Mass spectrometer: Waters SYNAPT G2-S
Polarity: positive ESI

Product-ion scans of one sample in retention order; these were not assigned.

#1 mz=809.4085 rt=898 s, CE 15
mz=665.1709 int=0.663, mz=676.6965 int=0.648,
mz=710.3903 int=0.684, mz=729.1108 int=0.857,
mz=750.3842 int=0.729, mz=762.3471 int=0.689,
mz=778.3937 int=0.877, mz=781.2744 int=0.771,
mz=790.0185 int=1.000, mz=799.0454 int=0.679

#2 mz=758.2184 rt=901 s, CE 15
mz=147.0648 int=0.242, mz=207.0321 int=0.235,
mz=221.0842 int=0.347, mz=266.9984 int=0.123,
mz=281.0504 int=1.000, mz=282.0524 int=0.308,
mz=326.9641 int=0.129, mz=341.0179 int=0.435,
mz=342.0172 int=0.114, mz=355.0710 int=0.154

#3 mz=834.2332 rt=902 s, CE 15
mz=221.0828 int=0.632, mz=222.0840 int=0.252,
mz=266.9984 int=0.316, mz=281.0504 int=0.925,
mz=282.0489 int=0.258, mz=283.0420 int=0.299,
mz=341.0197 int=0.278, mz=355.0682 int=1.000,
mz=356.0661 int=0.251, mz=357.0692 int=0.346

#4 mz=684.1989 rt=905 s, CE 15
mz=147.0655 int=0.259, mz=207.0305 int=0.249,
mz=221.0832 int=0.395, mz=266.9973 int=0.224,
mz=281.0504 int=0.240, mz=341.0173 int=1.000,
mz=342.0179 int=0.264, mz=343.0154 int=0.208,
mz=355.0719 int=0.211, mz=429.0848 int=0.386

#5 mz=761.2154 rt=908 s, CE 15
mz=147.0653 int=0.360, mz=207.0318 int=0.488,
mz=221.0838 int=0.410, mz=281.0512 int=1.000,
mz=282.0490 int=0.586, mz=283.0489 int=0.832,
mz=341.0180 int=0.480, mz=342.0134 int=0.398,
mz=343.0147 int=0.738, mz=344.0144 int=0.269

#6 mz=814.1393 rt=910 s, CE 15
mz=120.0793 int=1.000, mz=129.1025 int=0.796,
mz=533.5675 int=0.616, mz=576.9924 int=0.706,
mz=663.5674 int=0.633, mz=686.3639 int=0.610,
mz=720.9843 int=0.622, mz=762.5422 int=0.808,
mz=773.5703 int=0.610, mz=812.3764 int=0.914

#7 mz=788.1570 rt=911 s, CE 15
mz=102.0582 int=0.229, mz=184.0732 int=0.583,
mz=597.3463 int=0.238, mz=622.5513 int=0.229,
mz=632.6262 int=0.222, mz=744.7320 int=0.253,
mz=784.3907 int=0.309, mz=785.1409 int=0.238,
mz=788.1516 int=1.000, mz=788.1630 int=0.308

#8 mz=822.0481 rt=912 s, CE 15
mz=331.1565 int=0.673, mz=442.0757 int=0.725,
mz=490.2440 int=0.667, mz=621.5048 int=0.675,
mz=661.8156 int=0.817, mz=668.9588 int=1.000,
mz=691.6174 int=0.733, mz=709.5805 int=0.759,
mz=818.6909 int=0.825, mz=818.8868 int=0.717

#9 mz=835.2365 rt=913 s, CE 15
mz=207.0326 int=0.323, mz=221.0849 int=0.712,
mz=266.9991 int=0.323, mz=281.0504 int=0.870,
mz=282.0515 int=0.398, mz=283.0452 int=0.325,
mz=355.0689 int=0.929, mz=356.0702 int=0.641,
mz=357.0670 int=1.000, mz=358.0661 int=0.377

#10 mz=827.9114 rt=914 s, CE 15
mz=129.1013 int=0.844, mz=209.1488 int=0.584,
mz=281.0504 int=0.419, mz=355.0684 int=0.682,
mz=577.0608 int=0.412, mz=765.0795 int=0.581,
mz=765.2339 int=0.770, mz=779.0949 int=0.405,
mz=822.4221 int=0.412, mz=827.9196 int=1.000

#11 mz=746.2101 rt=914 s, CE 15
mz=129.1012 int=0.732, mz=178.0344 int=0.379,
mz=447.2414 int=0.546, mz=493.0373 int=0.431,
mz=628.9509 int=0.361, mz=656.0321 int=0.331,
mz=686.5643 int=1.000, mz=702.8344 int=0.550,
mz=713.4548 int=0.383, mz=720.3943 int=0.334

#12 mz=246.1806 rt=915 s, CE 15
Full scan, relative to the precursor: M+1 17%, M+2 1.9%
mz=100.0763 int=0.854, mz=107.0743 int=0.107,
mz=117.1035 int=1.000, mz=164.0741 int=0.169,
mz=179.9849 int=0.122, mz=191.0001 int=0.523,
mz=207.0276 int=0.112, mz=209.0145 int=0.164,
mz=225.0438 int=0.164, mz=246.1815 int=0.349

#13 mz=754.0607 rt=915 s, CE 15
mz=149.1069 int=0.478, mz=281.0489 int=0.717,
mz=341.0145 int=0.429, mz=565.5728 int=0.535,
mz=623.5201 int=0.544, mz=638.6960 int=0.558,
mz=702.7100 int=0.513, mz=722.0468 int=1.000,
mz=754.0522 int=0.715, mz=754.0674 int=0.609

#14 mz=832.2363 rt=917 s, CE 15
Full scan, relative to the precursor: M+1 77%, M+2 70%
mz=147.0656 int=0.165, mz=207.0325 int=0.167,
mz=221.0840 int=0.439, mz=266.9987 int=0.337,
mz=281.0505 int=0.710, mz=282.0518 int=0.159,
mz=341.0172 int=0.287, mz=355.0687 int=1.000,
mz=356.0698 int=0.306, mz=357.0675 int=0.158

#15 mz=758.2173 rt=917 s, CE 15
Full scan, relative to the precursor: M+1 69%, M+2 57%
mz=147.0655 int=0.230, mz=207.0322 int=0.201,
mz=221.0840 int=0.308, mz=281.0509 int=1.000,
mz=282.0513 int=0.219, mz=283.0489 int=0.117,
mz=326.9647 int=0.138, mz=341.0170 int=0.395,
mz=355.0681 int=0.166, mz=415.0356 int=0.150

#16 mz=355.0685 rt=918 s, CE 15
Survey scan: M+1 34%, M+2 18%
mz=148.8317 int=0.328, mz=222.9353 int=0.223,
mz=250.9627 int=0.260, mz=250.9679 int=0.656,
mz=251.9692 int=0.240, mz=266.9922 int=0.441,
mz=266.9996 int=1.000, mz=267.9926 int=0.220,
mz=268.0007 int=0.261, mz=268.9985 int=0.173

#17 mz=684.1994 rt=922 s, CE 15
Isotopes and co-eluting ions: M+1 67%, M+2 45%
mz=207.0318 int=0.344, mz=221.0828 int=0.460,
mz=266.9994 int=0.311, mz=281.0495 int=0.243,
mz=324.9839 int=0.207, mz=341.0165 int=1.000,
mz=342.0165 int=0.276, mz=343.0146 int=0.210,
mz=355.0677 int=0.339, mz=429.0852 int=0.538

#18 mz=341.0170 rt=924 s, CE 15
mz=240.2321 int=1.000, mz=241.2321 int=0.223,
mz=296.9165 int=0.280, mz=324.9873 int=0.412,
mz=325.0046 int=0.133, mz=325.9910 int=0.120,
mz=326.9557 int=0.160, mz=326.9649 int=0.624,
mz=326.9811 int=0.126, mz=341.0164 int=0.172

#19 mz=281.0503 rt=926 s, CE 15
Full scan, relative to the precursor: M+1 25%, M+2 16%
mz=155.0719 int=0.517, mz=202.0514 int=0.250,
mz=205.0168 int=0.287, mz=248.9831 int=0.295,
mz=248.9891 int=1.000, mz=249.9887 int=0.216,
mz=250.9678 int=0.299, mz=265.0197 int=0.714,
mz=267.0002 int=0.274, mz=281.0489 int=0.493

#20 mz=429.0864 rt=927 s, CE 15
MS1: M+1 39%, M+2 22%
mz=147.0626 int=0.174, mz=147.0669 int=0.521,
mz=149.0451 int=0.296, mz=311.2904 int=0.280,
mz=311.2977 int=0.204, mz=324.9841 int=0.184,
mz=325.3318 int=0.146, mz=326.9638 int=0.288,
mz=341.0160 int=1.000, mz=342.0172 int=0.306

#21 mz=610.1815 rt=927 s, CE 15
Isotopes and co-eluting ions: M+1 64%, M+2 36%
mz=147.0651 int=0.258, mz=221.0834 int=0.333,
mz=266.9976 int=1.000, mz=268.0004 int=0.194,
mz=281.0506 int=0.580, mz=355.0679 int=0.974,
mz=355.0764 int=0.274, mz=356.0704 int=0.441,
mz=357.0679 int=0.194, mz=400.9826 int=0.286

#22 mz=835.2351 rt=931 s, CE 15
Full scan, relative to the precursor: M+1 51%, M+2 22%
mz=147.0657 int=0.307, mz=221.0844 int=0.750,
mz=266.9985 int=0.458, mz=281.0508 int=0.732,
mz=282.0511 int=0.459, mz=283.0486 int=0.471,
mz=355.0677 int=1.000, mz=356.0682 int=0.861,
mz=357.0648 int=0.812, mz=358.0684 int=0.290

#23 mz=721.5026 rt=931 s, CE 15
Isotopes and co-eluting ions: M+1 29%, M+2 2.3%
mz=212.1413 int=0.469, mz=281.0492 int=0.775,
mz=376.7099 int=0.444, mz=391.6501 int=0.444,
mz=397.3251 int=0.593, mz=439.3793 int=0.432,
mz=453.4255 int=0.531, mz=513.7413 int=0.556,
mz=637.2496 int=1.000, mz=705.5086 int=0.531

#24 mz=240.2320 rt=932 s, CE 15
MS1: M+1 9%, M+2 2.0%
mz=115.1077 int=0.505, mz=123.0822 int=0.395,
mz=191.0024 int=0.492, mz=192.9803 int=0.320,
mz=192.9991 int=0.346, mz=193.1107 int=0.432,
mz=200.1103 int=0.362, mz=210.9917 int=0.362,
mz=221.2022 int=0.333, mz=240.2299 int=1.000

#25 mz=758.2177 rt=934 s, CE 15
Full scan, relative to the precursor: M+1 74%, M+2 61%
mz=147.0655 int=0.251, mz=207.0320 int=0.188,
mz=221.0843 int=0.289, mz=281.0503 int=1.000,
mz=282.0516 int=0.218, mz=326.9655 int=0.160,
mz=341.0175 int=0.431, mz=342.0178 int=0.185,
mz=355.0690 int=0.196, mz=415.0355 int=0.177

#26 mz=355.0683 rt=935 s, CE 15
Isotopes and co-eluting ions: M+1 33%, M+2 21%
mz=159.0837 int=0.239, mz=178.9641 int=0.130,
mz=250.9661 int=0.751, mz=251.9676 int=0.248,
mz=266.9986 int=1.000, mz=267.9996 int=0.352,
mz=268.9944 int=0.101, mz=324.9876 int=0.153,
mz=326.9612 int=0.119, mz=341.0183 int=0.101

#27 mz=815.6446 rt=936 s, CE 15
mz=282.0546 int=0.234, mz=306.3705 int=0.459,
mz=355.0655 int=0.341, mz=521.4644 int=0.177,
mz=547.4598 int=0.260, mz=547.4749 int=0.421,
mz=581.5109 int=0.264, mz=776.3694 int=0.169,
mz=815.6365 int=1.000, mz=815.6527 int=0.648

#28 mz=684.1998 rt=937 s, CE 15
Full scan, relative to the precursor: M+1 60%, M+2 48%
mz=147.0657 int=0.177, mz=207.0328 int=0.249,
mz=221.0831 int=0.413, mz=266.9979 int=0.256,
mz=281.0503 int=0.204, mz=341.0167 int=1.000,
mz=342.0167 int=0.244, mz=343.0154 int=0.249,
mz=355.0689 int=0.409, mz=429.0872 int=0.424

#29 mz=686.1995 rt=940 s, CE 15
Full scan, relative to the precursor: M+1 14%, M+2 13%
mz=207.0321 int=0.411, mz=221.0839 int=0.600,
mz=266.9996 int=0.391, mz=341.0167 int=0.763,
mz=342.0184 int=0.747, mz=343.0150 int=1.000,
mz=356.0706 int=0.294, mz=429.0869 int=0.281,
mz=430.0905 int=0.281, mz=431.0856 int=0.695

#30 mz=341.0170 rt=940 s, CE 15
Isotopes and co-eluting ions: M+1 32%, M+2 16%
mz=240.2309 int=0.371, mz=240.2389 int=0.122,
mz=241.2410 int=0.087, mz=296.2910 int=0.089,
mz=296.9210 int=0.175, mz=324.9843 int=0.282,
mz=324.9928 int=0.113, mz=325.9875 int=0.249,
mz=326.9637 int=1.000, mz=341.0159 int=0.119

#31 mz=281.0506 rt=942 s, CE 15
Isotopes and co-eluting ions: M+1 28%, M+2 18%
mz=178.9641 int=0.229, mz=203.0013 int=0.246,
mz=205.0173 int=0.293, mz=207.0314 int=0.314,
mz=248.9875 int=1.000, mz=250.9620 int=0.237,
mz=250.9707 int=0.396, mz=265.0199 int=0.674,
mz=266.9986 int=0.232, mz=281.0493 int=0.462

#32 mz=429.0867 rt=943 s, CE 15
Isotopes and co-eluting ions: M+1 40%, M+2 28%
mz=104.8526 int=0.216, mz=147.0662 int=1.000,
mz=149.0461 int=0.244, mz=311.2930 int=0.347,
mz=324.9901 int=0.274, mz=326.9657 int=0.615,
mz=341.0074 int=0.163, mz=341.0166 int=0.531,
mz=342.0204 int=0.245, mz=400.9818 int=0.164

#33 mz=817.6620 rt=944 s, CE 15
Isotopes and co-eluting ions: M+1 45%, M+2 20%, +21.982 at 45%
mz=146.1228 int=0.197, mz=311.2520 int=0.104,
mz=313.2687 int=0.076, mz=521.4515 int=0.139,
mz=522.4503 int=0.084, mz=547.4653 int=0.390,
mz=549.4791 int=0.315, mz=549.4897 int=0.279,
mz=563.5054 int=0.095, mz=817.6660 int=1.000

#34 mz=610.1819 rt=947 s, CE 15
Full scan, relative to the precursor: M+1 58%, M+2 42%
mz=147.0657 int=0.208, mz=221.0840 int=0.414,
mz=266.9978 int=0.817, mz=268.0005 int=0.174,
mz=281.0501 int=0.506, mz=355.0677 int=1.000,
mz=356.0649 int=0.192, mz=356.0754 int=0.135,
mz=357.0666 int=0.186, mz=400.9817 int=0.181

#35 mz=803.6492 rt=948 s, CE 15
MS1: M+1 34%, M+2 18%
mz=286.1980 int=0.080, mz=296.2985 int=0.127,
mz=364.8754 int=0.096, mz=533.4503 int=0.101,
mz=535.4719 int=0.178, mz=536.4874 int=0.084,
mz=547.4742 int=0.127, mz=802.1287 int=0.080,
mz=803.6421 int=0.551, mz=803.6576 int=1.000

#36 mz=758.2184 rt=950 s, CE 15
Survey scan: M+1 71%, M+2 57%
mz=147.0655 int=0.215, mz=207.0316 int=0.162,
mz=221.0842 int=0.269, mz=281.0505 int=1.000,
mz=282.0515 int=0.269, mz=283.0457 int=0.130,
mz=341.0170 int=0.399, mz=355.0689 int=0.124,
mz=415.0350 int=0.172, mz=429.0857 int=0.152

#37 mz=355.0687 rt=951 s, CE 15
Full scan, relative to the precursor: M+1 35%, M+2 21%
mz=222.9365 int=0.103, mz=250.9677 int=0.510,
mz=251.9676 int=0.149, mz=252.9655 int=0.072,
mz=266.9989 int=1.000, mz=267.9974 int=0.202,
mz=268.9998 int=0.090, mz=324.9892 int=0.098,
mz=325.9879 int=0.069, mz=341.0185 int=0.078

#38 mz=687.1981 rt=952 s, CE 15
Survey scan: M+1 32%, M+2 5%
mz=147.0643 int=0.301, mz=207.0330 int=0.524,
mz=341.0157 int=0.811, mz=342.0181 int=0.533,
mz=343.0150 int=1.000, mz=344.0149 int=0.508,
mz=355.0695 int=0.279, mz=429.0855 int=0.328,
mz=430.0876 int=0.318, mz=431.0880 int=0.305

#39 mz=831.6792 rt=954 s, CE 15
mz=147.0647 int=0.183, mz=221.0840 int=0.438,
mz=266.9991 int=0.265, mz=281.0504 int=0.757,
mz=282.0511 int=0.239, mz=341.0162 int=0.294,
mz=355.0684 int=1.000, mz=356.0696 int=0.331,
mz=357.0660 int=0.163, mz=831.6794 int=0.162

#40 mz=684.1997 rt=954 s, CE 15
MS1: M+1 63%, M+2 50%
mz=147.0661 int=0.285, mz=207.0326 int=0.355,
mz=221.0841 int=0.317, mz=266.9981 int=0.272,
mz=281.0510 int=0.244, mz=341.0168 int=1.000,
mz=342.0172 int=0.286, mz=355.0683 int=0.374,
mz=429.0865 int=0.370, mz=430.0868 int=0.195

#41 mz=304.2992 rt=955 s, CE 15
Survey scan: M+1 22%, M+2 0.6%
mz=173.0337 int=0.159, mz=178.9673 int=0.166,
mz=212.2379 int=0.948, mz=222.9360 int=0.297,
mz=248.9915 int=0.218, mz=250.9628 int=0.259,
mz=250.9698 int=0.269, mz=265.0170 int=0.177,
mz=266.9983 int=0.482, mz=304.2974 int=1.000

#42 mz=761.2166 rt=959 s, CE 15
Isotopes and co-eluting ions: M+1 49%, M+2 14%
mz=147.0653 int=0.378, mz=222.0837 int=0.331,
mz=245.0101 int=0.275, mz=281.0503 int=1.000,
mz=282.0497 int=0.465, mz=283.0489 int=0.972,
mz=341.0154 int=0.294, mz=342.0170 int=0.279,
mz=343.0152 int=0.525, mz=761.2161 int=0.262

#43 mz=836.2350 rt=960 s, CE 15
mz=281.0501 int=0.604, mz=282.0507 int=0.723,
mz=283.0504 int=0.556, mz=355.0681 int=0.448,
mz=356.0699 int=0.488, mz=357.0651 int=0.698,
mz=537.4850 int=0.430, mz=549.4824 int=0.623,
mz=563.4976 int=0.834, mz=565.5194 int=1.000

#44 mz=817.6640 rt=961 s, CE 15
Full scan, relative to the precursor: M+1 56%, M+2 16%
mz=130.9590 int=0.425, mz=135.1158 int=0.111,
mz=242.2145 int=0.145, mz=281.0475 int=0.105,
mz=283.0483 int=0.092, mz=344.2558 int=0.078,
mz=521.4542 int=0.115, mz=549.4814 int=0.338,
mz=549.4951 int=0.162, mz=817.6681 int=1.000

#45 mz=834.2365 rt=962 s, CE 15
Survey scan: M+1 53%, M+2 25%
mz=147.0658 int=0.220, mz=221.0845 int=0.527,
mz=266.9973 int=0.387, mz=281.0504 int=0.810,
mz=282.0509 int=0.392, mz=283.0493 int=0.249,
mz=355.0693 int=1.000, mz=356.0685 int=0.561,
mz=357.0660 int=0.372, mz=834.2360 int=0.269

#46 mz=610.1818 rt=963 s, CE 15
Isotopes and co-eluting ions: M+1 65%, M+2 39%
mz=147.0655 int=0.241, mz=221.0837 int=0.461,
mz=266.9982 int=0.567, mz=268.0027 int=0.111,
mz=281.0493 int=0.558, mz=282.0512 int=0.102,
mz=355.0685 int=1.000, mz=356.0698 int=0.355,
mz=357.0689 int=0.220, mz=400.9822 int=0.273

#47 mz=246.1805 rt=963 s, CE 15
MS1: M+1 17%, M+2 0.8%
mz=117.1032 int=0.778, mz=191.0007 int=1.000,
mz=192.0004 int=0.262, mz=192.9808 int=0.327,
mz=207.0266 int=0.201, mz=207.0325 int=0.773,
mz=209.0259 int=0.116, mz=225.0459 int=0.121,
mz=228.1703 int=0.119, mz=246.1822 int=0.162

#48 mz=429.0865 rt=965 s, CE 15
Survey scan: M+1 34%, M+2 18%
mz=147.0629 int=0.576, mz=147.0677 int=0.843,
mz=149.0441 int=0.398, mz=207.0337 int=0.306,
mz=324.9853 int=0.890, mz=326.9642 int=0.323,
mz=341.0144 int=1.000, mz=341.0237 int=0.584,
mz=342.0079 int=0.269, mz=342.0202 int=0.266

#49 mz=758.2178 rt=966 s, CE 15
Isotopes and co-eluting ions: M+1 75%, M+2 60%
mz=147.0657 int=0.234, mz=207.0324 int=0.193,
mz=221.0836 int=0.240, mz=281.0507 int=1.000,
mz=282.0512 int=0.248, mz=326.9647 int=0.187,
mz=341.0161 int=0.440, mz=355.0677 int=0.175,
mz=415.0356 int=0.158, mz=429.0873 int=0.144

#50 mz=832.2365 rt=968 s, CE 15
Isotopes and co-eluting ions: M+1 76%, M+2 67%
mz=147.0654 int=0.141, mz=207.0327 int=0.184,
mz=221.0840 int=0.448, mz=266.9979 int=0.284,
mz=281.0501 int=0.676, mz=341.0165 int=0.269,
mz=355.0685 int=1.000, mz=356.0695 int=0.267,
mz=357.0673 int=0.155, mz=832.2363 int=0.166

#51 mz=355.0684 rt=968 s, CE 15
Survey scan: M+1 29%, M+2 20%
mz=250.9681 int=0.483, mz=251.9682 int=0.127,
mz=252.9613 int=0.103, mz=266.9985 int=1.000,
mz=267.9994 int=0.216, mz=268.9926 int=0.108,
mz=324.9817 int=0.105, mz=324.9880 int=0.250,
mz=326.9658 int=0.103, mz=341.0165 int=0.137

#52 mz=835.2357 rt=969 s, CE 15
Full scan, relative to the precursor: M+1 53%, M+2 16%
mz=221.0831 int=0.573, mz=266.9988 int=0.542,
mz=281.0504 int=0.567, mz=282.0515 int=0.527,
mz=283.0480 int=0.452, mz=355.0656 int=0.603,
mz=355.0725 int=0.440, mz=356.0694 int=0.865,
mz=357.0673 int=1.000, mz=565.5163 int=0.492

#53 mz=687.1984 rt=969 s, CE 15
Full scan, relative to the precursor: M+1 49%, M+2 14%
mz=147.0662 int=0.539, mz=207.0326 int=0.583,
mz=221.0837 int=0.589, mz=341.0165 int=0.936,
mz=342.0163 int=0.484, mz=343.0113 int=1.000,
mz=343.0198 int=0.580, mz=357.0657 int=0.505,
mz=402.9795 int=0.524, mz=431.0878 int=0.666

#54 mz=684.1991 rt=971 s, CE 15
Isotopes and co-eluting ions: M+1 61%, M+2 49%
mz=147.0654 int=0.220, mz=207.0315 int=0.419,
mz=221.0846 int=0.382, mz=266.9984 int=0.240,
mz=281.0495 int=0.296, mz=341.0162 int=1.000,
mz=342.0162 int=0.363, mz=355.0684 int=0.445,
mz=429.0864 int=0.492, mz=430.0859 int=0.219

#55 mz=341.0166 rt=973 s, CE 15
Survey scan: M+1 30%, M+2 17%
mz=113.0690 int=1.000, mz=149.0168 int=0.108,
mz=226.2125 int=0.139, mz=240.2327 int=0.727,
mz=296.9173 int=0.232, mz=305.3393 int=0.268,
mz=324.9803 int=0.325, mz=324.9917 int=0.112,
mz=325.9867 int=0.117, mz=326.9645 int=0.939

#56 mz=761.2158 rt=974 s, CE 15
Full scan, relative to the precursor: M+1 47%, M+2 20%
mz=147.0664 int=0.318, mz=207.0308 int=0.240,
mz=221.0841 int=0.340, mz=222.0855 int=0.205,
mz=281.0505 int=1.000, mz=282.0507 int=0.648,
mz=283.0481 int=0.687, mz=341.0177 int=0.319,
mz=342.0164 int=0.297, mz=343.0161 int=0.531

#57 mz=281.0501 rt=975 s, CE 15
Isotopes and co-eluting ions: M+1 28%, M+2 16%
mz=178.9659 int=0.254, mz=191.0004 int=0.379,
mz=248.9869 int=1.000, mz=249.9878 int=0.276,
mz=250.9670 int=0.384, mz=265.0146 int=0.301,
mz=265.0197 int=0.621, mz=266.0220 int=0.557,
mz=267.0002 int=0.302, mz=281.0474 int=0.453

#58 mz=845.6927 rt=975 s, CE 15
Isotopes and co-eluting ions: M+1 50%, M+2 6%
mz=498.4080 int=0.091, mz=549.4743 int=0.182,
mz=549.4886 int=0.164, mz=563.5042 int=0.097,
mz=575.5017 int=0.343, mz=577.5234 int=0.146,
mz=590.6031 int=0.083, mz=603.5245 int=0.133,
mz=831.1470 int=0.117, mz=845.6951 int=1.000

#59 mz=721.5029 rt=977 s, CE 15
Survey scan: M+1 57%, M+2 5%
mz=112.8987 int=0.745, mz=187.0548 int=0.787,
mz=197.1164 int=1.000, mz=281.0516 int=0.809,
mz=410.4426 int=0.851, mz=494.3984 int=0.681,
mz=530.6816 int=0.830, mz=580.4946 int=0.936,
mz=694.5835 int=0.936, mz=695.5959 int=0.830

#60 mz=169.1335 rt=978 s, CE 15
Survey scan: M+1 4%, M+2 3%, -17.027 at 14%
mz=101.0952 int=0.383, mz=120.0943 int=0.410,
mz=126.0534 int=0.582, mz=128.0662 int=0.641,
mz=130.0777 int=1.000, mz=133.0739 int=0.923,
mz=151.0405 int=0.385, mz=152.0849 int=0.487,
mz=156.0778 int=0.949, mz=169.1320 int=0.564

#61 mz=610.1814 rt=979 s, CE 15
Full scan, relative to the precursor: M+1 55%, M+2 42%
mz=147.0654 int=0.205, mz=221.0846 int=0.516,
mz=266.9989 int=0.657, mz=268.0002 int=0.142,
mz=281.0507 int=0.449, mz=282.0505 int=0.185,
mz=355.0695 int=1.000, mz=356.0686 int=0.439,
mz=357.0660 int=0.221, mz=400.9826 int=0.267

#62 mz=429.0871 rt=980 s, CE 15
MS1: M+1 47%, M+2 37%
mz=120.0670 int=0.164, mz=129.9969 int=0.274,
mz=147.0650 int=0.407, mz=149.0474 int=0.096,
mz=207.0328 int=0.204, mz=324.9860 int=0.155,
mz=326.9658 int=0.133, mz=341.0182 int=1.000,
mz=342.0183 int=0.332, mz=343.0165 int=0.138

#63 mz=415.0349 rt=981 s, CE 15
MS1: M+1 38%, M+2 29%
mz=298.9209 int=0.078, mz=326.9644 int=1.000,
mz=327.9647 int=0.448, mz=327.9769 int=0.069,
mz=328.9547 int=0.115, mz=328.9632 int=0.219,
mz=384.9523 int=0.120, mz=400.9830 int=0.065,
mz=400.9909 int=0.055, mz=415.0292 int=0.066

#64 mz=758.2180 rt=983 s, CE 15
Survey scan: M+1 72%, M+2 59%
mz=147.0658 int=0.235, mz=207.0320 int=0.218,
mz=221.0842 int=0.309, mz=281.0507 int=1.000,
mz=282.0504 int=0.282, mz=283.0476 int=0.143,
mz=326.9656 int=0.181, mz=341.0168 int=0.420,
mz=342.0175 int=0.146, mz=355.0693 int=0.151

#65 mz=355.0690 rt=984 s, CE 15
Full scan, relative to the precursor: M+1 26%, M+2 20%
mz=214.0279 int=0.083, mz=250.9683 int=0.725,
mz=251.9714 int=0.071, mz=252.9442 int=0.084,
mz=266.9990 int=1.000, mz=267.9983 int=0.211,
mz=268.9991 int=0.221, mz=324.9871 int=0.303,
mz=326.9613 int=0.068, mz=341.0144 int=0.164

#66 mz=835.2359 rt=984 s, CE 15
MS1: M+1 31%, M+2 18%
mz=147.0660 int=0.453, mz=221.0836 int=0.761,
mz=222.0857 int=0.370, mz=268.0004 int=0.340,
mz=281.0514 int=0.846, mz=282.0511 int=0.594,
mz=283.0487 int=0.646, mz=355.0692 int=0.936,
mz=356.0710 int=1.000, mz=357.0670 int=0.959

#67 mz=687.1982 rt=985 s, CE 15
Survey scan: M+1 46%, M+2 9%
mz=147.0652 int=0.452, mz=207.0336 int=0.419,
mz=221.0843 int=0.556, mz=341.0157 int=0.915,
mz=342.0193 int=0.542, mz=343.0118 int=1.000,
mz=343.0201 int=0.411, mz=356.0682 int=0.479,
mz=431.0855 int=0.836, mz=431.7738 int=0.668

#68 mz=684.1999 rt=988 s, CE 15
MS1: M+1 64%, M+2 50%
mz=147.0655 int=0.221, mz=207.0320 int=0.405,
mz=221.0840 int=0.468, mz=266.9989 int=0.319,
mz=281.0501 int=0.253, mz=341.0169 int=1.000,
mz=342.0182 int=0.353, mz=355.0680 int=0.349,
mz=429.0869 int=0.572, mz=430.0864 int=0.233

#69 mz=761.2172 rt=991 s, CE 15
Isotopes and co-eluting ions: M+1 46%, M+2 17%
mz=147.0657 int=0.340, mz=207.0319 int=0.234,
mz=221.0831 int=0.232, mz=281.0504 int=1.000,
mz=282.0521 int=0.620, mz=283.0472 int=0.655,
mz=283.0539 int=0.234, mz=341.0175 int=0.321,
mz=342.0174 int=0.234, mz=343.0148 int=0.375

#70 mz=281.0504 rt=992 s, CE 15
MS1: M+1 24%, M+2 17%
mz=138.0811 int=0.183, mz=202.0475 int=0.355,
mz=203.0007 int=0.189, mz=248.9884 int=1.000,
mz=249.9870 int=0.202, mz=250.9675 int=0.531,
mz=265.0184 int=0.465, mz=266.0203 int=0.267,
mz=266.9977 int=0.282, mz=281.0501 int=0.590

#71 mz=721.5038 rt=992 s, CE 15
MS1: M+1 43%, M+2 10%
mz=238.2166 int=0.204, mz=240.8661 int=0.143,
mz=250.2317 int=1.000, mz=341.0134 int=0.171,
mz=392.2288 int=0.192, mz=439.3725 int=0.157,
mz=467.3924 int=0.185, mz=472.3838 int=0.150,
mz=566.2599 int=0.157, mz=705.4603 int=0.196

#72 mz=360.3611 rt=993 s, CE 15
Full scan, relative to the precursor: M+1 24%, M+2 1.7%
mz=119.0877 int=0.103, mz=140.1207 int=0.070,
mz=182.1270 int=0.091, mz=268.2986 int=0.482,
mz=269.2970 int=0.096, mz=269.3024 int=0.149,
mz=304.1768 int=0.077, mz=327.9686 int=0.149,
mz=343.0161 int=0.115, mz=360.3598 int=1.000

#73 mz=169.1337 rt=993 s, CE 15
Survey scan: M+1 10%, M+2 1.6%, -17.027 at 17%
mz=105.9087 int=1.000, mz=105.9511 int=0.042,
mz=169.1359 int=0.056

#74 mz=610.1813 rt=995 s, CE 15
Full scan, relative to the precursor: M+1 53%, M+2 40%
mz=147.0654 int=0.277, mz=221.0841 int=0.540,
mz=266.9991 int=0.694, mz=267.9990 int=0.202,
mz=281.0514 int=0.511, mz=355.0691 int=1.000,
mz=356.0680 int=0.201, mz=357.0682 int=0.235,
mz=400.9844 int=0.230, mz=401.9833 int=0.123

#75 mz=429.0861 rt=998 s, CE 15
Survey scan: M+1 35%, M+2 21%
mz=147.0651 int=0.898, mz=149.0451 int=0.262,
mz=311.2991 int=0.313, mz=324.9825 int=0.340,
mz=325.3236 int=0.304, mz=325.9835 int=0.256,
mz=326.9660 int=0.496, mz=341.0115 int=0.641,
mz=341.0209 int=1.000, mz=343.0177 int=0.575

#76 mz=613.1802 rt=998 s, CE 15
mz=221.0861 int=0.402, mz=222.0846 int=0.265,
mz=267.9983 int=0.305, mz=268.9976 int=0.593,
mz=281.0499 int=0.287, mz=283.0458 int=0.446,
mz=355.0698 int=0.313, mz=356.0741 int=0.286,
mz=357.0671 int=1.000, mz=358.0667 int=0.327

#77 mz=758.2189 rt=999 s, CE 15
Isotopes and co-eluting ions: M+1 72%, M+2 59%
mz=147.0652 int=0.228, mz=207.0324 int=0.172,
mz=221.0846 int=0.274, mz=281.0505 int=1.000,
mz=282.0504 int=0.251, mz=341.0170 int=0.417,
mz=342.0177 int=0.153, mz=355.0690 int=0.183,
mz=415.0357 int=0.167, mz=503.1061 int=0.145

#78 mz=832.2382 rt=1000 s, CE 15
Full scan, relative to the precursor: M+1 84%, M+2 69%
mz=147.0662 int=0.201, mz=207.0321 int=0.182,
mz=221.0851 int=0.451, mz=266.9984 int=0.309,
mz=281.0507 int=0.692, mz=282.0502 int=0.218,
mz=341.0171 int=0.308, mz=355.0688 int=1.000,
mz=356.0693 int=0.318, mz=357.0661 int=0.185

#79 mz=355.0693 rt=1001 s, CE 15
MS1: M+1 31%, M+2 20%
mz=222.9363 int=0.161, mz=250.9669 int=0.603,
mz=251.9679 int=0.276, mz=252.9660 int=0.137,
mz=266.9970 int=1.000, mz=267.9977 int=0.212,
mz=268.9957 int=0.220, mz=324.9878 int=0.294,
mz=341.0180 int=0.215, mz=355.0704 int=0.135

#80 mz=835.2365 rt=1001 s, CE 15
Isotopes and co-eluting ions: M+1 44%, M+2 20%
mz=221.0845 int=0.728, mz=266.9986 int=0.524,
mz=281.0511 int=0.873, mz=283.0495 int=0.599,
mz=341.0160 int=0.415, mz=355.0685 int=1.000,
mz=356.0714 int=0.551, mz=357.0664 int=0.816,
mz=358.0652 int=0.414, mz=835.2358 int=0.431

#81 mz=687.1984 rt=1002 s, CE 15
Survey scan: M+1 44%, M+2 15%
mz=207.0345 int=0.358, mz=221.0836 int=0.437,
mz=266.9994 int=0.300, mz=268.9947 int=0.243,
mz=283.0464 int=0.236, mz=341.0156 int=0.560,
mz=342.0161 int=0.579, mz=343.0157 int=1.000,
mz=357.0700 int=0.314, mz=431.0850 int=0.429

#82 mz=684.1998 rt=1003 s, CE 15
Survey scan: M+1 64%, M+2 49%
mz=147.0653 int=0.205, mz=207.0321 int=0.280,
mz=221.0839 int=0.392, mz=266.9983 int=0.280,
mz=281.0508 int=0.181, mz=341.0171 int=1.000,
mz=342.0179 int=0.310, mz=343.0150 int=0.207,
mz=355.0686 int=0.334, mz=429.0871 int=0.510

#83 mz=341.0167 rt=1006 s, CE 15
mz=220.2011 int=0.061, mz=240.2321 int=1.000,
mz=241.2319 int=0.099, mz=296.2912 int=0.126,
mz=296.2987 int=0.119, mz=297.2996 int=0.075,
mz=324.9823 int=0.107, mz=324.9928 int=0.144,
mz=326.9677 int=0.540, mz=327.9630 int=0.138

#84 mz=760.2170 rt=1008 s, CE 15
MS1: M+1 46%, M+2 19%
mz=147.0658 int=0.261, mz=207.0315 int=0.152,
mz=221.0836 int=0.218, mz=281.0502 int=1.000,
mz=282.0514 int=0.431, mz=283.0468 int=0.356,
mz=326.9661 int=0.162, mz=341.0163 int=0.359,
mz=342.0164 int=0.265, mz=343.0128 int=0.146

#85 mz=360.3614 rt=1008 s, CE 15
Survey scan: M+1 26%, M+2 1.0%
mz=119.0837 int=0.082, mz=149.0248 int=0.130,
mz=236.1479 int=0.061, mz=268.3006 int=1.000,
mz=269.3042 int=0.180, mz=324.9880 int=0.070,
mz=326.9859 int=0.063, mz=343.0141 int=0.093,
mz=354.1895 int=0.248, mz=360.3647 int=0.408

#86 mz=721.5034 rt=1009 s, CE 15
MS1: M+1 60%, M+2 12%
mz=193.1204 int=0.577, mz=235.1409 int=0.595,
mz=333.3184 int=0.577, mz=468.4043 int=0.612,
mz=529.4302 int=0.612, mz=566.5574 int=0.612,
mz=702.6098 int=0.839, mz=703.5946 int=0.612,
mz=705.1633 int=0.717, mz=706.6995 int=1.000

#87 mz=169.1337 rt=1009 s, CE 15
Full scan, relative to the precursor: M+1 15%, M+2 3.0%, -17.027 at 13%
mz=108.0655 int=0.675, mz=124.0964 int=0.475,
mz=129.0679 int=0.325, mz=150.0885 int=0.259,
mz=152.0817 int=0.488, mz=154.0878 int=0.288,
mz=167.0747 int=0.221, mz=169.1340 int=1.000

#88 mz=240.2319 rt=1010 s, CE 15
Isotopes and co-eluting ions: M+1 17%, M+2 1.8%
mz=109.0903 int=0.594, mz=110.0987 int=0.782,
mz=126.0927 int=0.438, mz=160.0731 int=0.641,
mz=173.0848 int=0.656, mz=179.0765 int=0.782,
mz=180.0816 int=0.531, mz=183.1167 int=0.828,
mz=225.0926 int=0.500, mz=240.2328 int=1.000

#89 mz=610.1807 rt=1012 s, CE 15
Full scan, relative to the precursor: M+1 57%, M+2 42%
mz=147.0657 int=0.217, mz=221.0839 int=0.570,
mz=222.0843 int=0.147, mz=266.9984 int=0.738,
mz=267.9980 int=0.187, mz=281.0510 int=0.491,
mz=355.0695 int=1.000, mz=356.0670 int=0.236,
mz=357.0677 int=0.238, mz=400.9839 int=0.181

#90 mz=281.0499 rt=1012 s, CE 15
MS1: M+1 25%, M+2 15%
mz=191.0009 int=0.530, mz=205.0155 int=0.416,
mz=207.0325 int=0.393, mz=248.9881 int=1.000,
mz=249.1070 int=0.298, mz=250.9694 int=0.929,
mz=250.9851 int=0.306, mz=265.0202 int=0.999,
mz=267.0008 int=0.513, mz=281.0486 int=0.901

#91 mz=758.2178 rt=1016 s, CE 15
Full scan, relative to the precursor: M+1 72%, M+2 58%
mz=147.0657 int=0.269, mz=207.0325 int=0.204,
mz=221.0840 int=0.276, mz=281.0508 int=1.000,
mz=282.0506 int=0.256, mz=283.0490 int=0.149,
mz=326.9650 int=0.204, mz=341.0169 int=0.427,
mz=355.0675 int=0.164, mz=429.0877 int=0.137

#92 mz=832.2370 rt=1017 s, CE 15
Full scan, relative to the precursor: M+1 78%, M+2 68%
mz=147.0650 int=0.217, mz=207.0321 int=0.214,
mz=221.0835 int=0.468, mz=266.9982 int=0.365,
mz=281.0502 int=0.761, mz=341.0169 int=0.326,
mz=355.0682 int=1.000, mz=356.0693 int=0.374,
mz=357.0664 int=0.184, mz=415.0361 int=0.135

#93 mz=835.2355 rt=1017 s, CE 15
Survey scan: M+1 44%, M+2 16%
mz=207.0315 int=0.334, mz=221.0835 int=0.597,
mz=266.9971 int=0.288, mz=281.0491 int=0.952,
mz=282.0510 int=0.450, mz=283.0460 int=0.398,
mz=343.0152 int=0.296, mz=355.0685 int=1.000,
mz=356.0704 int=0.523, mz=357.0667 int=0.754

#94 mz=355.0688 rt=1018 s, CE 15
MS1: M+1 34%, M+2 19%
mz=250.9645 int=0.266, mz=250.9719 int=0.286,
mz=251.9660 int=0.128, mz=266.9987 int=1.000,
mz=267.9987 int=0.233, mz=268.9977 int=0.130,
mz=269.9954 int=0.103, mz=324.9821 int=0.097,
mz=339.1837 int=0.101, mz=341.0119 int=0.130

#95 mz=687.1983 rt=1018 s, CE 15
mz=221.0847 int=0.329, mz=268.9956 int=0.346,
mz=341.0170 int=0.601, mz=342.0172 int=0.726,
mz=343.0143 int=1.000, mz=344.0154 int=0.539,
mz=355.0714 int=0.325, mz=357.0706 int=0.342,
mz=431.0843 int=0.613, mz=687.1985 int=0.340

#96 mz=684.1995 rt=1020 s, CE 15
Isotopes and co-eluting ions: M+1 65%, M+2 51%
mz=147.0656 int=0.195, mz=207.0322 int=0.310,
mz=221.0844 int=0.424, mz=266.9981 int=0.281,
mz=281.0497 int=0.274, mz=341.0164 int=1.000,
mz=342.0182 int=0.341, mz=343.0154 int=0.219,
mz=355.0689 int=0.332, mz=429.0868 int=0.427

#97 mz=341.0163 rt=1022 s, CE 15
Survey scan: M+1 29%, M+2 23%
mz=109.1010 int=0.100, mz=184.0246 int=0.574,
mz=226.2137 int=0.182, mz=240.2315 int=1.000,
mz=241.2330 int=0.105, mz=270.8769 int=0.153,
mz=296.2954 int=0.273, mz=324.9901 int=0.172,
mz=326.9590 int=0.375, mz=326.9710 int=0.232

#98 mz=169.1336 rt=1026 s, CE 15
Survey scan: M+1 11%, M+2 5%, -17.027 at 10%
mz=128.0587 int=0.431, mz=130.0548 int=0.310,
mz=137.0810 int=0.396, mz=145.0758 int=0.483,
mz=152.0695 int=0.396, mz=152.1293 int=0.517,
mz=153.1074 int=0.396, mz=154.0658 int=0.448,
mz=157.0868 int=0.362, mz=169.1347 int=1.000

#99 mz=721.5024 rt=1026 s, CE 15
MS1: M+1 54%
mz=122.0961 int=1.000, mz=138.0925 int=0.522,
mz=201.1596 int=0.464, mz=227.2059 int=0.507,
mz=279.1515 int=0.696, mz=453.3622 int=0.609,
mz=558.2338 int=0.507, mz=585.6392 int=0.536,
mz=620.5267 int=0.478, mz=647.5939 int=1.000

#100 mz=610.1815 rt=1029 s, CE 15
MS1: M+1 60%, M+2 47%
mz=147.0657 int=0.313, mz=221.0847 int=0.641,
mz=266.9983 int=0.848, mz=267.9980 int=0.281,
mz=268.9964 int=0.175, mz=281.0500 int=0.805,
mz=355.0686 int=1.000, mz=356.0701 int=0.330,
mz=357.0671 int=0.276, mz=400.9834 int=0.268

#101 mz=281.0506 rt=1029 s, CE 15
mz=179.0004 int=0.251, mz=190.9993 int=0.252,
mz=192.0050 int=0.212, mz=205.0163 int=0.172,
mz=248.9881 int=1.000, mz=249.9885 int=0.347,
mz=250.9680 int=0.760, mz=265.0196 int=0.607,
mz=266.0186 int=0.220, mz=281.0490 int=0.251

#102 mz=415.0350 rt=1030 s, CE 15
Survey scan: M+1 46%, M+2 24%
mz=123.1030 int=0.298, mz=149.0475 int=0.055,
mz=223.0741 int=0.059, mz=326.9649 int=1.000,
mz=327.9658 int=0.293, mz=328.9633 int=0.367,
mz=384.9544 int=0.133, mz=400.9842 int=0.130,
mz=401.9856 int=0.072, mz=415.0314 int=0.138

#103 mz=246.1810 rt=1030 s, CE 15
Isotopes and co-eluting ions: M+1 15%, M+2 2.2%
mz=100.0742 int=0.276, mz=117.1024 int=0.143,
mz=132.0841 int=0.106, mz=161.1095 int=0.121,
mz=191.0008 int=0.899, mz=192.9812 int=0.149,
mz=207.0324 int=1.000, mz=225.0368 int=0.103,
mz=230.1540 int=0.153, mz=246.1829 int=0.136

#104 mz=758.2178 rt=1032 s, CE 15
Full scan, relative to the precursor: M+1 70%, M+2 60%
mz=147.0659 int=0.305, mz=207.0322 int=0.184,
mz=221.0835 int=0.275, mz=281.0503 int=1.000,
mz=282.0510 int=0.274, mz=326.9642 int=0.170,
mz=341.0175 int=0.459, mz=342.0161 int=0.145,
mz=415.0327 int=0.143, mz=429.0858 int=0.148

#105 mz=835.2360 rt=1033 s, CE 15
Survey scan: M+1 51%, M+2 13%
mz=147.0657 int=0.302, mz=207.0328 int=0.304,
mz=221.0831 int=0.832, mz=281.0498 int=0.728,
mz=282.0493 int=0.555, mz=283.0497 int=0.628,
mz=341.0156 int=0.300, mz=355.0692 int=0.941,
mz=356.0693 int=0.782, mz=357.0662 int=1.000

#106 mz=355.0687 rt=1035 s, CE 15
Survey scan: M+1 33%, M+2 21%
mz=222.9333 int=0.151, mz=250.9678 int=0.998,
mz=252.9645 int=0.323, mz=266.9916 int=0.243,
mz=266.9997 int=1.000, mz=267.9987 int=0.266,
mz=324.9864 int=0.404, mz=326.9620 int=0.148,
mz=341.0154 int=0.222, mz=355.0681 int=0.153

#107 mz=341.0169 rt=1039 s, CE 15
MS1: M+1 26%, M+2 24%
mz=101.0585 int=0.065, mz=150.1276 int=0.139,
mz=240.2309 int=1.000, mz=241.2371 int=0.132,
mz=296.2897 int=0.120, mz=323.2542 int=0.088,
mz=324.9859 int=0.142, mz=325.3150 int=0.071,
mz=326.9671 int=0.574, mz=327.9642 int=0.146

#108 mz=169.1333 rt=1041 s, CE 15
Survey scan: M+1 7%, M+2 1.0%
mz=108.0235 int=1.000, mz=114.0675 int=0.117,
mz=116.0593 int=0.195, mz=122.0621 int=0.117,
mz=150.0375 int=0.154, mz=167.0718 int=0.156,
mz=169.1299 int=0.633

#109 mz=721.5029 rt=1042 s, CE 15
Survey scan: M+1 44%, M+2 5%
mz=247.2077 int=0.854, mz=269.2493 int=0.600,
mz=300.9285 int=0.764, mz=306.1065 int=1.000,
mz=356.3508 int=0.945, mz=380.3121 int=0.582,
mz=445.0916 int=0.582, mz=538.5289 int=0.891,
mz=705.5170 int=0.600, mz=721.5129 int=0.732

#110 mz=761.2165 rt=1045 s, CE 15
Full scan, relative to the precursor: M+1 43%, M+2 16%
mz=147.0668 int=0.179, mz=207.0314 int=0.240,
mz=221.0838 int=0.317, mz=281.0510 int=1.000,
mz=282.0509 int=0.639, mz=283.0481 int=0.606,
mz=341.0167 int=0.372, mz=342.0191 int=0.247,
mz=343.0125 int=0.287, mz=417.0312 int=0.188

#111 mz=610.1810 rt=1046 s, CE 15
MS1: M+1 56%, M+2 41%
mz=147.0647 int=0.171, mz=221.0837 int=0.534,
mz=222.0856 int=0.198, mz=266.9988 int=0.894,
mz=267.9994 int=0.224, mz=281.0508 int=0.554,
mz=355.0695 int=1.000, mz=356.0690 int=0.369,
mz=357.0690 int=0.230, mz=400.9850 int=0.201

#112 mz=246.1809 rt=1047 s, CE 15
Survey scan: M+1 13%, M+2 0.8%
mz=117.1003 int=0.542, mz=164.9852 int=0.158,
mz=189.0232 int=0.169, mz=191.0008 int=0.790,
mz=191.9995 int=0.153, mz=192.9808 int=0.236,
mz=207.0325 int=1.000, mz=208.0316 int=0.186,
mz=209.0305 int=0.158, mz=246.1769 int=0.247

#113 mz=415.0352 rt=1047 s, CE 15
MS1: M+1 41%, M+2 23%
mz=296.9152 int=0.078, mz=326.9662 int=1.000,
mz=327.9581 int=0.059, mz=327.9646 int=0.243,
mz=328.9638 int=0.167, mz=384.9432 int=0.114,
mz=384.9525 int=0.161, mz=399.0027 int=0.058,
mz=400.9845 int=0.084, mz=415.0296 int=0.068

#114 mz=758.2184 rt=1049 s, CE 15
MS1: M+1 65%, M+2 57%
mz=147.0655 int=0.260, mz=207.0319 int=0.207,
mz=221.0844 int=0.292, mz=281.0507 int=1.000,
mz=282.0505 int=0.300, mz=326.9650 int=0.163,
mz=341.0170 int=0.400, mz=355.0684 int=0.158,
mz=415.0348 int=0.176, mz=429.0864 int=0.150

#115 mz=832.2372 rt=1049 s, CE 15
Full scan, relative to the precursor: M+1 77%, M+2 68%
mz=147.0656 int=0.216, mz=207.0322 int=0.174,
mz=221.0837 int=0.529, mz=266.9993 int=0.403,
mz=281.0506 int=0.769, mz=282.0510 int=0.191,
mz=341.0168 int=0.319, mz=355.0689 int=1.000,
mz=356.0698 int=0.407, mz=832.2391 int=0.173

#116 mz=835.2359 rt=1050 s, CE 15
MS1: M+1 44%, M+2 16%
mz=207.0320 int=0.385, mz=221.0836 int=0.908,
mz=266.9980 int=0.492, mz=268.9970 int=0.411,
mz=281.0502 int=0.997, mz=282.0521 int=0.436,
mz=283.0475 int=0.724, mz=355.0689 int=1.000,
mz=356.0681 int=0.938, mz=357.0688 int=0.916

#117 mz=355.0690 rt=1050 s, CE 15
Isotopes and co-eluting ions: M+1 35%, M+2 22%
mz=222.9371 int=0.130, mz=250.9627 int=0.256,
mz=250.9689 int=0.639, mz=252.9657 int=0.126,
mz=266.9995 int=1.000, mz=267.9946 int=0.130,
mz=268.9906 int=0.197, mz=324.9841 int=0.173,
mz=326.9659 int=0.155, mz=341.0202 int=0.118

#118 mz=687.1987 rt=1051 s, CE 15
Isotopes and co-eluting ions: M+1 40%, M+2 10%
mz=207.0318 int=0.528, mz=221.0838 int=0.462,
mz=341.0154 int=0.547, mz=342.0173 int=0.483,
mz=343.0127 int=1.000, mz=355.0698 int=0.373,
mz=357.0656 int=0.311, mz=430.0884 int=0.391,
mz=431.0822 int=0.652, mz=432.0846 int=0.308
